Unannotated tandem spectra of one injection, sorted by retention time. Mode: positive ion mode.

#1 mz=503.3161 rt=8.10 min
283.261 (5), 284.264 (1), 503.315 (100)

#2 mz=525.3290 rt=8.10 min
128.951 (1), 200.944 (1), 231.118 (2), 283.258 (4), 284.268 (1), 523.358 (36), 525.328 (100)

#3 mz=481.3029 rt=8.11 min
90.976 (1), 283.262 (8), 284.264 (2), 479.330 (11), 481.302 (100)

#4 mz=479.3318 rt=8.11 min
283.262 (100), 284.265 (9), 397.327 (5), 479.332 (63)

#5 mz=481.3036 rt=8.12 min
89.060 (1), 128.952 (1), 199.094 (1), 216.923 (1), 283.261 (3), 284.261 (1), 479.250 (1), 479.330 (3), 481.302 (100)

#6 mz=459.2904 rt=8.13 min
283.260 (13), 284.262 (4), 459.290 (100)

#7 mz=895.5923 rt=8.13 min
895.592 (100)

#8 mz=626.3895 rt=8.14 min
90.977 (1), 128.950 (1), 158.963 (1), 216.922 (2), 226.950 (2), 269.941 (1), 291.940 (1), 309.275 (1), 310.284 (1), 311.292 (1), 332.958 (1), 455.981 (1), 457.969 (1), 477.001 (1), 478.989 (1), 540.004 (1), 541.004 (3), 542.003 (1), 559.014 (1), 622.022 (1), 623.028 (27), 623.365 (1), 624.030 (8), 624.380 (1), 626.390 (100)

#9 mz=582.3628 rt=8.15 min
309.277 (3), 310.280 (1), 582.363 (100)

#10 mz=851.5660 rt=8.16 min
851.566 (100)

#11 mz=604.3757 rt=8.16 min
200.948 (3), 218.917 (1), 307.266 (1), 309.274 (3), 311.289 (1), 481.256 (1), 538.337 (2), 538.834 (1), 539.336 (1), 602.362 (1), 604.376 (100)

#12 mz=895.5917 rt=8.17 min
90.974 (2), 158.963 (4), 216.920 (2), 226.950 (4), 284.259 (1), 307.258 (4), 488.888 (1), 556.857 (2), 582.357 (2), 624.869 (2), 763.514 (3), 764.517 (2), 807.540 (2), 852.197 (1), 852.521 (3), 852.845 (2), 862.531 (2), 863.035 (1), 864.554 (1), 892.527 (2), 893.540 (2), 893.592 (2), 894.041 (2), 895.591 (100)

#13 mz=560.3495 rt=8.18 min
309.276 (3), 310.279 (1), 560.349 (100)

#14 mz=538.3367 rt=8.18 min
200.949 (1), 309.277 (4), 310.279 (1), 538.336 (100)

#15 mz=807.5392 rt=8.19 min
807.396 (1), 807.539 (100)

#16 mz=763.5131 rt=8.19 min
763.513 (100)

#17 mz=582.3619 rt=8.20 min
226.950 (6), 275.146 (8), 311.288 (9), 516.324 (64), 516.825 (30), 517.327 (15), 582.365 (100)

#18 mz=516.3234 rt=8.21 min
309.277 (3), 310.279 (1), 516.323 (100)

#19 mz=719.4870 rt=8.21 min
719.487 (100)

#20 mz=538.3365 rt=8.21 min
200.950 (2), 216.921 (1), 309.278 (3), 536.319 (1), 538.335 (100)

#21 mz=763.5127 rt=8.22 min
158.961 (1), 216.921 (1), 218.918 (1), 226.949 (2), 352.893 (1), 760.490 (1), 760.990 (1), 761.501 (1), 763.512 (100)

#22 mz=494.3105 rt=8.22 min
309.277 (3), 310.278 (1), 494.310 (100)

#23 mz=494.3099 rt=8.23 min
309.277 (3), 310.280 (1), 494.310 (100)

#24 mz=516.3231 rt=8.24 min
128.953 (3), 309.280 (2), 450.775 (2), 516.323 (100)

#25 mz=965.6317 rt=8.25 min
226.948 (1), 309.274 (1), 310.280 (1), 963.604 (1), 965.632 (100)

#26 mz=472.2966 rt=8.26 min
90.976 (3), 200.949 (10), 472.297 (100)

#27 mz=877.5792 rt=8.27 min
877.580 (100)

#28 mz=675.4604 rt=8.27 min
200.951 (18), 336.921 (4), 404.904 (2), 672.432 (10), 672.933 (6), 673.441 (6), 673.911 (2), 675.460 (100)

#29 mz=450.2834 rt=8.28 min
448.285 (46), 450.283 (100)

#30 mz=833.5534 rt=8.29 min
833.554 (100)

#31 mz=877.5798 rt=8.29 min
309.276 (1), 875.545 (1), 877.579 (100)

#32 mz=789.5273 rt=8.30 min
789.527 (100)

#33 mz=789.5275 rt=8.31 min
789.527 (100)

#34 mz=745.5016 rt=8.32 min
745.501 (100)

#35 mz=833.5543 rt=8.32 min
158.960 (1), 200.946 (1), 226.948 (2), 745.498 (1), 812.835 (2), 813.162 (2), 813.503 (3), 813.829 (1), 831.507 (4), 832.015 (3), 833.554 (100)

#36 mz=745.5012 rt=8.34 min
745.501 (100)

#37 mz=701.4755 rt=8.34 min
701.475 (100)

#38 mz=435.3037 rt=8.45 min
435.303 (100)

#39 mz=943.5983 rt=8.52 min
89.059 (2), 158.961 (3), 200.950 (3), 216.912 (2), 226.948 (4), 307.261 (12), 336.922 (2), 394.889 (2), 907.070 (2), 940.568 (3), 941.543 (2), 941.614 (3), 943.596 (100)

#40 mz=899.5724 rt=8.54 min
133.081 (1), 158.959 (2), 200.950 (3), 216.917 (1), 216.937 (1), 226.950 (5), 307.256 (3), 308.263 (1), 362.925 (1), 420.891 (1), 430.908 (1), 488.893 (1), 896.200 (1), 896.567 (1), 897.224 (2), 897.585 (1), 899.571 (100)

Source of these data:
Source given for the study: Marine Sediment
Acquired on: impact
Method: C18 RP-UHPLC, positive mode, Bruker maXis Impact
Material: marine reef sediment
Extract: 50% methanol
Dataset: SEED Sediment Samples Dec 2018
